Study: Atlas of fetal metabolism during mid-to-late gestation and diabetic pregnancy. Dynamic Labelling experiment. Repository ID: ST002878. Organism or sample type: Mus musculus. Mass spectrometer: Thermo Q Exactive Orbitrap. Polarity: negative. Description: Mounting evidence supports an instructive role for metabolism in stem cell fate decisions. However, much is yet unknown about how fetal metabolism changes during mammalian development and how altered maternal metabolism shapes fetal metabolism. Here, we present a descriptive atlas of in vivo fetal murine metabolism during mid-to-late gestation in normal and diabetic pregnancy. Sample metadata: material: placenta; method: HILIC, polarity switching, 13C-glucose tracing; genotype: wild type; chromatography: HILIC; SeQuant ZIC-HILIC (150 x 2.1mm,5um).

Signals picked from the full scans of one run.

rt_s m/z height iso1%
982 620.7357 1.1e4 -
982 146.9861 8.1e3 -
985 456.8333 1.1e5 -
985 359.8695 8.0e4 -
985 433.9482 3.2e4 -
985 408.8536 3.1e4 -
985 562.7967 2.7e4 -
985 399.8628 2.7e4 -
985 450.8284 2.5e4 -
985 572.7666 2.4e4 -
985 644.7423 2.3e4 -
985 465.8325 2.3e4 -
985 284.8978 2.2e4 -
985 352.8666 2.1e4 -
985 302.8977 1.7e4 -
985 291.1994 1.7e4 -
985 332.8668 1.6e4 -
985 418.8386 1.5e4 -
985 856.6730 1.3e4 -
985 684.7358 9.8e3 -
985 452.8172 9.4e3 -
989 522.8033 5.0e4 -
989 628.7690 3.1e4 -
989 464.8109 2.1e4 -
989 375.8663 2.0e4 -
989 539.9120 1.8e4 -
989 210.0799 1.7e4 -
989 355.8719 1.7e4 -
989 384.8574 1.4e4 -
989 678.7317 1.2e4 -
989 596.7865 1.1e4 -
989 407.8414 1.0e4 -
989 505.8256 9.5e3 -
989 598.7574 8.8e3 -
989 132.9221 7.6e3 -
992 171.9592 9.9e4 -
992 347.8848 3.1e4 -
992 498.7985 2.8e4 -
992 449.8592 1.9e4 -
992 605.8837 1.8e4 -
992 253.9265 1.8e4 -
992 504.8030 1.7e4 -
992 293.9191 1.5e4 -
992 422.8559 1.4e4 -
992 280.9418 1.4e4 -
992 490.8212 1.3e4 -
992 656.7510 1.0e4 -
992 246.9418 9.5e3 -
996 206.9489 2.1e5 -
996 277.9241 1.9e5 -
996 312.9136 1.6e5 -
996 440.8592 1.2e5 -
996 506.8303 5.1e4 -
996 434.8530 2.6e4 -
996 546.8231 2.5e4 -
996 499.9199 2.3e4 -
996 367.8808 2.2e4 -
996 556.7931 2.2e4 -
996 398.8391 2.1e4 -
996 436.8424 2.0e4 -
996 202.9516 1.8e4 -
996 383.8879 1.5e4 -
996 645.8764 1.4e4 -
996 540.8179 1.3e4 -
996 550.7859 1.3e4 -
996 662.7577 1.3e4 -
996 386.8463 1.2e4 -
996 114.9350 1.1e4 -
996 543.7891 1.1e4 -
996 554.8010 8.7e3 -
999 237.9314 9.9e4 -
999 343.8955 9.4e4 -
999 184.9665 6.0e4 -
999 286.9245 3.3e4 -
999 612.7947 3.2e4 -
999 523.9382 2.8e4 -
999 488.8287 2.0e4 -
999 372.8920 1.9e4 -
999 457.8208 1.6e4 -
999 180.9597 1.6e4 -
999 474.8470 1.5e4 -
999 840.6979 1.4e4 -
999 429.8369 1.4e4 -
999 580.8108 1.3e4 -
999 366.8873 1.3e4 -
999 438.8640 1.1e4 -
999 164.9631 8.5e3 -
999 399.8829 7.5e3 -
1003 268.9239 1.9e5 -
1003 306.9209 3.0e4 -
1003 166.9562 2.6e4 -
1003 604.7636 2.1e4 -
1003 209.0897 1.8e4 -
1003 311.1681 1.7e4 -
1003 272.9212 1.7e4 -
1003 406.8804 1.6e4 -
1003 370.8712 1.6e4 -
1003 588.7879 1.5e4 -
1003 824.7234 1.2e4 -
1003 692.7170 1.1e4 -
1003 228.9193 7.1e3 -
1006 417.9745 6.0e4 -
1006 240.9490 3.3e4 -
1006 448.8361 2.7e4 -
1006 589.9099 2.7e4 -
1006 264.9078 2.0e4 -
1006 359.8904 1.7e4 -
1006 629.9022 1.6e4 -
1006 74.9951 1.2e4 -
1006 466.9670 1.1e4 -
1006 391.8663 9.8e3 -
1006 326.9170 9.5e3 -
1006 295.9060 8.9e3 -
1006 489.8518 8.8e3 -
1006 150.0007 7.8e3 -
1009 377.9820 8.6e4 -
1009 483.9459 4.2e4 -
1009 224.9149 3.5e4 -
1009 396.8513 2.0e4 -
1009 233.9233 1.9e4 -
1009 304.9003 1.8e4 -
1009 368.8823 1.8e4 -
1009 340.9082 1.8e4 -
1009 348.8818 1.2e4 -
1009 477.8178 1.1e4 -
1009 610.7677 1.0e4 -
1009 352.0028 1.0e4 -
1009 564.7706 9.2e3 -
1009 493.8106 9.2e3 -
1009 220.9176 9.2e3 -
1009 483.8235 8.2e3 -
1013 211.9519 1.9e4 -
1013 145.9823 1.7e4 -
1013 449.8344 1.7e4 -
1013 570.7762 1.4e4 -
1013 384.8748 1.1e4 -
1013 534.8131 9.1e3 -
1016 156.9429 3.7e4 -
1016 426.8566 1.3e4 -
1016 71.0125 9.2e3 -
1016 331.8929 8.6e3 -
1016 163.9624 8.5e3 -
1016 291.9106 7.7e3 -
1016 512.8309 7.3e3 -
1020 382.8642 4.6e4 -
1020 325.1837 1.1e4 -
1020 548.7946 1.1e4 -
1020 351.8570 1.0e4 -
1020 163.1116 8.9e3 -
1020 123.0074 7.2e3 -
1023 266.9286 4.7e4 -
1023 157.9081 2.2e4 -
1023 174.9609 1.3e4 -
1023 107.0350 1.2e4 -
1023 269.9281 9.7e3 -
1023 121.0394 9.4e3 -
1023 238.9284 9.4e3 -
1023 234.8850 8.8e3 -
1027 156.9071 8.5e4 -
1027 158.9074 3.0e4 -
1027 160.9087 2.8e4 -
1027 158.9428 1.3e4 -
1027 274.9368 1.2e4 -
1030 363.8660 2.0e4 -
1030 426.9745 1.3e4 -
1030 198.9355 1.2e4 -
1030 293.8904 8.3e3 -
1030 274.9246 8.0e3 -
1033 355.8772 2.6e4 -
1033 305.2149 1.1e4 -
1033 246.8974 1.1e4 -
1033 151.0751 7.5e3 -
1037 300.9160 3.5e4 -
1037 361.0032 1.9e4 -
1037 325.8933 1.5e4 -
1037 437.8254 1.5e4 -
1037 670.7355 1.1e4 -
1037 220.9177 7.8e3 -
1040 321.0107 3.3e4 -
1040 323.8734 1.4e4 -
1044 282.9107 1.5e4 -
1044 234.9207 1.2e4 -
1044 340.8671 1.1e4 -
1044 255.0391 9.9e3 -
1044 136.0503 9.4e3 -
1044 262.1443 8.1e3 -
1044 417.1790 7.7e3 -
1044 184.1080 6.9e3 -
1047 482.8233 4.3e4 -
1047 411.8308 1.1e4 -
1047 166.0473 1.1e4 -
1047 91.0288 9.8e3 -
1047 141.0544 9.3e3 -
1047 221.0810 6.9e3 -
1051 235.1808 7.7e3 -
1054 118.9503 1.2e4 -
1054 319.8982 1.0e4 -
1054 692.7172 7.2e3 -
1054 210.9252 7.1e3 -
1057 542.7899 2.0e4 -
